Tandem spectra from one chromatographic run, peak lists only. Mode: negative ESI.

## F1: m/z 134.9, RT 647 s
mass | 134.9
Height | 100

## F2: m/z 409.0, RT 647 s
mass | 312.3 | 365.2 | 389.3 | 391.3 | 409.3
Height | 55 | 64 | 100 | 54 | 64

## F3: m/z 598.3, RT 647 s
mass | 116.9 | 126.9 | 533.4 | 534.4 | 535.4 | 598.3
Height | 9 | 18 | 100 | 53 | 16 | 7

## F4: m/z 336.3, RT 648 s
mass | 126.9 | 336.3
Height | 7 | 100

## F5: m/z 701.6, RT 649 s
mass | 312.3 | 641.6 | 642.6 | 643.6 | 701.5
Height | 6 | 100 | 43 | 11 | 2

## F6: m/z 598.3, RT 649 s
mass | 126.9 | 161.1 | 255.2 | 533.4 | 533.4 | 534.4 | 535.3 | 598.3
Height | 10 | 12 | 10 | 100 | 15 | 58 | 34 | 9

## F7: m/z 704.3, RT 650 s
mass | 126.9 | 256.3 | 312.3 | 313.3 | 409.0 | 536.3 | 641.6 | 642.6 | 643.4 | 643.5 | 643.6 | 644.6 | 645.4 | 645.6
Height | 6 | 4 | 17 | 5 | 2 | 2 | 13 | 100 | 3 | 3 | 46 | 8 | 2 | 2

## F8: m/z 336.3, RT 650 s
mass | 336.3
Height | 100

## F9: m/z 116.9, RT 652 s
mass | 100.9 | 116.9
Height | 30 | 100

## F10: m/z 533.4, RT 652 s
mass | 473.4 | 474.4 | 475.4 | 533.4
Height | 100 | 39 | 8 | 6

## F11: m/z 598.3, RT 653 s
mass | 116.9 | 126.9 | 283.0 | 532.3 | 533.4 | 534.4 | 535.4
Height | 6 | 14 | 8 | 8 | 100 | 69 | 26

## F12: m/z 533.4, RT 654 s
mass | 473.4 | 474.4 | 475.4 | 533.4
Height | 100 | 35 | 6 | 6

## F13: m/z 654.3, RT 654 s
mass | 105.0 | 113.0 | 115.0 | 126.9 | 145.0 | 163.0 | 169.0 | 171.0 | 189.0 | 287.1 | 312.3 | 313.3 | 341.0 | 484.3 | 485.3
Height | 2 | 3 | 7 | 4 | 9 | 6 | 3 | 11 | 28 | 3 | 100 | 13 | 5 | 40 | 11

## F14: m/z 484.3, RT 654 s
mass | 126.9 | 312.3
Height | 100 | 74

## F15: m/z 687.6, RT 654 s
mass | 100.9 | 214.8 | 282.3 | 283.3 | 284.3 | 312.3 | 641.6 | 642.6 | 643.6 | 685.5 | 687.5 | 687.6
Height | 4 | 4 | 5 | 8 | 5 | 4 | 100 | 41 | 9 | 16 | 10 | 7

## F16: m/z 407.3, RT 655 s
mass | 389.3 | 390.3 | 407.3
Height | 100 | 24 | 33

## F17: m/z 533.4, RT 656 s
mass | 126.9 | 473.4 | 474.4 | 475.4 | 533.4
Height | 2 | 100 | 36 | 10 | 5

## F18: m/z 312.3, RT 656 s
mass | 126.9 | 264.3 | 265.3 | 312.3
Height | 23 | 56 | 24 | 100

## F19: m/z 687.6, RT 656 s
mass | 283.3 | 329.3 | 641.5 | 641.6 | 642.6 | 643.6 | 685.5
Height | 8 | 11 | 7 | 100 | 55 | 16 | 21

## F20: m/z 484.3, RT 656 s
mass | 423.3
Height | 100

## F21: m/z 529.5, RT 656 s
mass | 528.5 | 529.5
Height | 9 | 100

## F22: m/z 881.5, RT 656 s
mass | 116.9 | 126.9 | 235.1 | 241.7 | 253.1 | 301.2 | 302.2 | 303.2 | 471.9 | 519.3 | 537.3 | 538.3 | 821.5 | 822.5 | 881.6
Height | 6 | 16 | 5 | 3 | 7 | 100 | 22 | 4 | 4 | 4 | 8 | 5 | 5 | 5 | 3

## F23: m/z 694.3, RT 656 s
mass | 218.8
Height | 100

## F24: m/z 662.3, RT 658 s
mass | 126.9 | 270.3 | 363.2 | 531.4 | 531.4 | 532.4 | 601.4 | 602.4 | 617.5 | 618.5
Height | 17 | 11 | 45 | 63 | 10 | 10 | 53 | 22 | 100 | 36

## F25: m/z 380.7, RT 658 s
mass | 126.9 | 283.3 | 380.7
Height | 100 | 5 | 21

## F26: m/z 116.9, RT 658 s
mass | 100.9 | 101.9 | 116.9
Height | 40 | 1 | 100

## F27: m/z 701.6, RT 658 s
mass | 312.3 | 641.6 | 642.6 | 643.6
Height | 5 | 100 | 45 | 12

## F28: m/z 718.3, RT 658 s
mass | 312.3 | 313.3
Height | 100 | 18

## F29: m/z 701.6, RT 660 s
mass | 312.3 | 641.6 | 642.6 | 643.6
Height | 4 | 100 | 47 | 13

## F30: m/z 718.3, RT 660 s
mass | 312.3 | 313.3
Height | 100 | 26

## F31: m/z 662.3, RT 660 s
mass | 126.9 | 312.3 | 363.2 | 531.4 | 532.4 | 601.5 | 602.5 | 617.5 | 618.5 | 660.5
Height | 12 | 11 | 36 | 26 | 12 | 38 | 9 | 100 | 34 | 9

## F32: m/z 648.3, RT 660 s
mass | 118.9 | 646.5
Height | 75 | 100

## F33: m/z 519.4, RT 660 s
mass | 473.4 | 474.4 | 475.4
Height | 100 | 35 | 4

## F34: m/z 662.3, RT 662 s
mass | 116.9 | 363.2 | 531.4 | 532.4 | 601.5 | 602.4 | 602.5 | 617.5 | 618.5 | 660.5
Height | 21 | 43 | 22 | 14 | 53 | 12 | 23 | 100 | 34 | 13

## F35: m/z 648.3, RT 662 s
mass | 126.9 | 569.2
Height | 100 | 56

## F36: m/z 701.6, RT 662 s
mass | 312.3 | 313.3 | 641.6 | 642.6 | 643.6
Height | 4 | 3 | 100 | 49 | 9

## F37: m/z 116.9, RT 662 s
mass | 100.9 | 114.9 | 116.8 | 116.9
Height | 46 | 1 | 1 | 100

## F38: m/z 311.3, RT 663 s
mass | 126.9 | 311.2 | 311.3
Height | 2 | 2 | 100

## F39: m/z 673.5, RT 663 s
mass | 116.9 | 199.2 | 222.8 | 269.3 | 270.3 | 283.3 | 284.3 | 284.3 | 594.3 | 612.3 | 673.5
Height | 12 | 10 | 8 | 23 | 18 | 40 | 10 | 7 | 10 | 9 | 100

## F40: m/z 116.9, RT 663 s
mass | 100.4 | 100.9 | 116.9
Height | 1 | 41 | 100

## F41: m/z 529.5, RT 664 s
mass | 528.4 | 529.5
Height | 9 | 100

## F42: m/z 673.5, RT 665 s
mass | 116.9 | 126.9 | 269.3 | 282.3 | 283.3 | 284.3 | 284.3 | 611.3 | 658.5 | 673.5
Height | 8 | 10 | 15 | 5 | 36 | 9 | 11 | 5 | 5 | 100

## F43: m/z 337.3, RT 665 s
mass | 337.3
Height | 100

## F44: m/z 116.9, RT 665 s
mass | 100.0 | 100.3 | 100.9 | 116.9
Height | 1 | 1 | 33 | 100

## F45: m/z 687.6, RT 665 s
mass | 324.3 | 395.2 | 641.6 | 642.6 | 643.6 | 643.6
Height | 9 | 5 | 100 | 53 | 11 | 5

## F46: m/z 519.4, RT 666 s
mass | 126.9 | 329.3 | 473.4 | 474.4 | 475.4
Height | 6 | 6 | 100 | 49 | 6

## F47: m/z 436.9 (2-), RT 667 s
mass | 139.0
Height | 100

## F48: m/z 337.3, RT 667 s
mass | 336.3 | 337.3
Height | 11 | 100

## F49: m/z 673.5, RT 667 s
mass | 116.9 | 269.2 | 281.3 | 283.3 | 613.3 | 673.5
Height | 27 | 19 | 14 | 43 | 14 | 100

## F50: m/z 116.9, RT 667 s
mass | 100.1 | 100.9 | 116.9
Height | 1 | 46 | 100

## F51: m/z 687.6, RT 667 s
mass | 132.9 | 641.6 | 642.6 | 643.6
Height | 8 | 100 | 57 | 17

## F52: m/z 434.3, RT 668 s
mass | 312.3 | 337.3
Height | 40 | 100

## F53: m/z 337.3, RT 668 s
mass | 337.3
Height | 100

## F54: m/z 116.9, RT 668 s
mass | 100.9 | 116.9 | 116.9
Height | 41 | 1 | 100

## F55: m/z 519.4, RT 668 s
mass | 219.1 | 387.3 | 457.4 | 473.4 | 473.4 | 474.4 | 475.4
Height | 5 | 5 | 7 | 7 | 100 | 29 | 8

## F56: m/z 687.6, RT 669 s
mass | 134.9 | 136.9 | 641.6 | 642.6 | 643.6
Height | 7 | 7 | 100 | 50 | 10

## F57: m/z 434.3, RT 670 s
mass | 312.3
Height | 100

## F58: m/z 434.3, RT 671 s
mass | 126.9 | 312.3
Height | 38 | 100

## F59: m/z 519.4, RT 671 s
mass | 219.1 | 473.4 | 474.4 | 475.4
Height | 5 | 100 | 27 | 8

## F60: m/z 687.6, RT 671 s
mass | 131.9 | 641.6 | 642.6 | 643.6 | 687.5
Height | 7 | 100 | 53 | 17 | 6

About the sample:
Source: Asparagopsis taxiformis
Acquired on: Bruker timsTOF
Sampling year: 2022
Material: gametophyte thalli
Time: Fall
This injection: temp: 26; sample source: sample; fractiontype: H'
Title: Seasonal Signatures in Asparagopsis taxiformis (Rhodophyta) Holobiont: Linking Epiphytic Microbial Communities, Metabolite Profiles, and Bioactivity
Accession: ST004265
